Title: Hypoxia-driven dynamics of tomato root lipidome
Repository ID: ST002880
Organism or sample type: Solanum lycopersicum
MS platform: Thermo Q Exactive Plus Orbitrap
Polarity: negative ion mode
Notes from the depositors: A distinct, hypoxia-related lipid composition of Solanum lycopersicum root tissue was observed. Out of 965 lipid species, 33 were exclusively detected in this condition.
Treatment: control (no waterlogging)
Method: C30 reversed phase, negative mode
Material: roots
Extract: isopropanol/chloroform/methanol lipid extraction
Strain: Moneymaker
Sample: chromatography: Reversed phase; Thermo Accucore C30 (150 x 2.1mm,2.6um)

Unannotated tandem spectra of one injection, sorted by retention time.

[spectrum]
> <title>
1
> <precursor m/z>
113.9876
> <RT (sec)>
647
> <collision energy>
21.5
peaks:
[68.9942, 999],
[69.9976, 852],
[97.9299, 424],
[113.9878, 185],
[59.0486, 26],
[62.0350, 20]

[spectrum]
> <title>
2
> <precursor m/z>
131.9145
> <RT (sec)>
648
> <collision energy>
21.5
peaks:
[115.9194, 999],
[99.9243, 71],
[100.9321, 59]

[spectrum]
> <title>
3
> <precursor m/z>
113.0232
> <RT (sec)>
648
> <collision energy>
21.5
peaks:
[68.9943, 999]

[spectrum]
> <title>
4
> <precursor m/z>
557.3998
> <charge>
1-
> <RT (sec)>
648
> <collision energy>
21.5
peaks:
[557.3991, 999],
[112.9843, 84],
[61.9347, 59],
[381.2809, 53],
[163.0328, 43],
[70.9338, 35],
[70.9298, 34],
[61.9319, 17],
[169.1145, 15],
[168.8230, 14],
[73.0766, 14]

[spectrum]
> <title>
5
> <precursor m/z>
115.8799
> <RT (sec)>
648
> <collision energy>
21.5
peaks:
[99.9244, 999],
[70.6814, 105]

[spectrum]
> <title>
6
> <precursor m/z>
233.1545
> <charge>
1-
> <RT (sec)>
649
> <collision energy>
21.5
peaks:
[233.1543, 999],
[188.9414, 15],
[83.0484, 14],
[89.9672, 10],
[52.9078, 9],
[101.9228, 9]

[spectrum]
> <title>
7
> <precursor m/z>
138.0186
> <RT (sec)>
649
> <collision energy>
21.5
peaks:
[138.0185, 999],
[69.4745, 333],
[108.0203, 101],
[69.4703, 94],
[97.2669, 32],
[114.1846, 31],
[58.6667, 28],
[129.7445, 25]

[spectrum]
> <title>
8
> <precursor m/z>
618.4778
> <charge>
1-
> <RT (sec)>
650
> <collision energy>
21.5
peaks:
[618.4775, 999],
[448.5214, 19],
[52.9957, 18],
[196.8148, 17],
[69.9877, 16],
[145.8768, 15]

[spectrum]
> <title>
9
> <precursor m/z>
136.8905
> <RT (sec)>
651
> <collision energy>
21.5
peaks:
[136.8906, 999],
[93.0330, 160],
[108.8979, 14],
[57.9208, 14]

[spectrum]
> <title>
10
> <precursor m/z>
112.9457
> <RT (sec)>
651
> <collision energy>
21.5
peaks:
[68.9943, 999]

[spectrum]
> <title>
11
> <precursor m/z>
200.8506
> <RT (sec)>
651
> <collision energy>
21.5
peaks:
[99.9243, 999],
[156.8932, 103]

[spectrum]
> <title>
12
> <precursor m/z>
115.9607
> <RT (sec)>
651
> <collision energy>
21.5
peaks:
[99.9244, 999],
[69.9282, 156],
[115.9609, 70]

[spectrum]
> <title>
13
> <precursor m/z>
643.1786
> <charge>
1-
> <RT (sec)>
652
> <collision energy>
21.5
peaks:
[158.9745, 999],
[115.9195, 463],
[71.0568, 231],
[100.9321, 165],
[71.0610, 100],
[71.0641, 71],
[342.0054, 68],
[628.3566, 66],
[360.3048, 60],
[139.0978, 60],
[282.3333, 59],
[133.8937, 58],
[542.2911, 54],
[355.0083, 54]

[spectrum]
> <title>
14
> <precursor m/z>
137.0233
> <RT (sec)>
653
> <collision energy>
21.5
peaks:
[93.0331, 999],
[137.0236, 833],
[108.0202, 166],
[119.1211, 92]

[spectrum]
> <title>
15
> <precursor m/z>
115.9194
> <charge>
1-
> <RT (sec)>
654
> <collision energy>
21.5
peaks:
[115.9194, 999],
[99.9244, 124],
[70.6814, 16]

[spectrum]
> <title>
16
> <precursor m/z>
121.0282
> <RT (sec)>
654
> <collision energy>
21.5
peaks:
[121.0282, 999],
[70.0386, 184],
[70.0429, 115],
[94.0281, 45],
[105.9035, 29]

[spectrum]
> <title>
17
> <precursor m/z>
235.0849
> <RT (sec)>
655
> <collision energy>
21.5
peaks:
[145.0160, 999],
[146.9586, 692],
[103.9188, 474],
[90.9324, 459],
[106.9270, 303],
[102.9323, 301],
[150.0325, 222],
[70.9031, 217],
[67.0024, 188]

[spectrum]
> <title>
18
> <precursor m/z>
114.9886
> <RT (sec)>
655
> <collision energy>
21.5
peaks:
[99.9244, 999],
[68.9943, 107],
[97.9300, 104]

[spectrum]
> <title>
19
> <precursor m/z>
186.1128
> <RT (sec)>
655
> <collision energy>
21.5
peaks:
[186.1129, 999],
[125.0960, 650],
[158.8923, 251],
[142.8973, 116],
[142.0948, 48],
[139.8884, 45]

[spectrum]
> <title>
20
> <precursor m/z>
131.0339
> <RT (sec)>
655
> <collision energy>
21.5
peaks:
[113.9249, 999],
[99.9245, 201],
[87.0436, 140],
[131.0336, 60],
[98.9376, 60],
[85.0645, 41],
[113.0232, 26]

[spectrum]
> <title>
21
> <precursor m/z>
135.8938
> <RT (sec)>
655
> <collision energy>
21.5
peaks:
[135.8935, 999],
[71.0572, 131],
[71.0605, 98],
[71.0519, 86],
[93.0333, 58],
[71.0637, 57],
[102.8585, 44],
[125.1239, 41]

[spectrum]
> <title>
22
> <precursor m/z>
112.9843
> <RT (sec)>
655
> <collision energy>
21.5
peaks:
[68.9943, 999],
[112.9843, 105]

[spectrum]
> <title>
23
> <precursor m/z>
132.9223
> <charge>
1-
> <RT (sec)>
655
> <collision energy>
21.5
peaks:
[115.9194, 999],
[132.9222, 202],
[100.9322, 101],
[116.9196, 40]

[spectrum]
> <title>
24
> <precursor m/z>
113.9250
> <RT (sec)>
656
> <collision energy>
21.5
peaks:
[113.9249, 999],
[68.9943, 322],
[69.9976, 280],
[97.9299, 136],
[71.0503, 16],
[71.0542, 11],
[57.0331, 7]

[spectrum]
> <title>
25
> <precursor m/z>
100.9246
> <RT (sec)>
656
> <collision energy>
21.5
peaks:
[100.9322, 999],
[99.9244, 282],
[100.9247, 244],
[100.8989, 7],
[100.9621, 5]

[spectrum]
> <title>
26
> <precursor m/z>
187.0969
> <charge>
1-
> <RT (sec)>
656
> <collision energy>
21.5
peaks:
[187.0970, 999],
[125.0959, 466],
[159.8926, 211],
[158.8924, 175],
[70.0352, 168],
[143.8979, 138],
[142.8971, 136],
[70.0310, 59],
[116.9271, 41],
[99.9243, 35],
[59.0123, 32],
[126.0999, 21],
[170.8719, 21],
[65.9904, 19]

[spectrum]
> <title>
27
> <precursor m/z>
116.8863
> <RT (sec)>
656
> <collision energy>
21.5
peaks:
[99.9244, 999],
[100.9244, 154]

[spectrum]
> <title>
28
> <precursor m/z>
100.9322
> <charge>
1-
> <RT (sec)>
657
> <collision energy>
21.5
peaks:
[100.9322, 999],
[99.9244, 241],
[100.9247, 227],
[100.9653, 8],
[100.9023, 5]

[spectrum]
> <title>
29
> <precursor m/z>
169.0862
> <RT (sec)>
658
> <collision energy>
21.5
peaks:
[125.0960, 999],
[169.0858, 491],
[97.0644, 113],
[71.0487, 95],
[125.0601, 70]

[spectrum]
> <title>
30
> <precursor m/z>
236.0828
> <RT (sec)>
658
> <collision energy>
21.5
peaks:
[178.0402, 999],
[176.0250, 899],
[91.9298, 337],
[103.9189, 329],
[174.0079, 261],
[190.9278, 212],
[236.0833, 203],
[135.9936, 120],
[107.9254, 103],
[57.0192, 101],
[145.9303, 98]
